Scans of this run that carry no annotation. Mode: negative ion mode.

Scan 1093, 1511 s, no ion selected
++++ (over 50%): [705.1000 722.6000 754.7000 760.8000 777.3000 786.4000 797.5000 807.7000 826.7000 844.2000 856.7000 869.5000 873.3000 882.3000 893.4000 898.8000 908.6000 910.0000]

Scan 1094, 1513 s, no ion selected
++++ (over 50%): [719.6000 729.6000 752.4000 769.0000 775.5000 801.8000 812.2000 815.4000 828.6000 838.3000 851.0000 861.1000 867.5000 868.6000 877.5000 897.7000 901.4000 916.6000]

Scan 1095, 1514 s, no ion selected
++++ (over 50%): [711.3000 731.3000 737.9000 752.9000 761.6000 778.1000 780.7000 790.9000 793.4000 800.9000 803.8000 842.7000 859.1000 869.2000 885.6000 892.0000 893.2000 914.9000]

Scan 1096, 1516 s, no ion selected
++++ (over 50%): [702.9000 703.9000 706.4000 719.3000 729.2000 766.1000 776.2000 778.9000 782.6000 801.5000 811.8000 818.0000 840.8000 868.3000 883.6000 884.7000 900.2000 916.6000]

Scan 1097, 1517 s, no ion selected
++++ (over 50%): [710.9000 737.8000 751.3000 757.6000 760.3000 770.5000 776.7000 777.9000 794.2000 803.1000 809.5000 810.6000 813.2000 819.5000 825.9000 860.0000 875.3000 901.7000]

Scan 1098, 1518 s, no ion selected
++++ (over 50%): [702.6000 720.0000 751.9000 758.4000 768.3000 784.6000 788.8000 801.1000 817.6000 834.0000 844.3000 850.5000 860.8000 867.0000 883.3000 899.8000 909.8000 916.1000]

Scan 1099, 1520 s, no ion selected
++++ (over 50%): [700.6000 704.6000 710.7000 714.4000 718.2000 727.1000 752.3000 760.0000 776.4000 809.3000 815.8000 816.7000 858.5000 864.9000 891.4000 901.4000 907.8000 917.8000]

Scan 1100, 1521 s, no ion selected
++++ (over 50%): [718.7000 725.2000 729.0000 735.2000 736.3000 741.7000 744.2000 769.1000 784.4000 808.3000 817.2000 818.4000 833.7000 840.2000 864.0000 899.5000 909.6000 915.9000]

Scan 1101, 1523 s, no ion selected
++++ (over 50%): [710.3000 720.4000 726.8000 744.4000 769.9000 776.2000 782.6000 792.6000 803.7000 825.4000 841.8000 848.3000 858.2000 868.4000 901.1000 907.6000 908.7000 917.6000]

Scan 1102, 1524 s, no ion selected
++++ (over 50%): [719.5000 736.0000 748.6000 751.3000 761.6000 767.9000 794.3000 798.0000 817.0000 833.5000 834.6000 840.9000 872.8000 876.6000 882.8000 892.9000 899.2000 909.1000]

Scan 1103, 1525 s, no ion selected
++++ (over 50%): [733.0000 736.8000 743.0000 749.4000 753.2000 755.8000 759.5000 768.4000 792.3000 826.2000 832.6000 835.1000 845.1000 858.0000 864.4000 874.4000 901.2000 907.3000]

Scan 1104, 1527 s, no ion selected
++++ (over 50%): [712.0000 718.2000 728.4000 734.5000 741.1000 761.0000 783.8000 801.4000 809.3000 810.5000 816.6000 830.6000 843.2000 849.6000 856.1000 882.5000 883.6000 916.5000]

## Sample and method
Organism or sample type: Homo sapiens
Study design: Human mammary epithelial stem-like cells were transfected to overexpress G6PD in the cytosol or on the peroxisomal membrane. Lipidomic profiles were compared to test whether peroxisomal membrane G6PD supports ether lipid synthesis.
Sample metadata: strain: hMEC FL2; method: NL87 scan; material: mammary epithelial stem-like cells
Project: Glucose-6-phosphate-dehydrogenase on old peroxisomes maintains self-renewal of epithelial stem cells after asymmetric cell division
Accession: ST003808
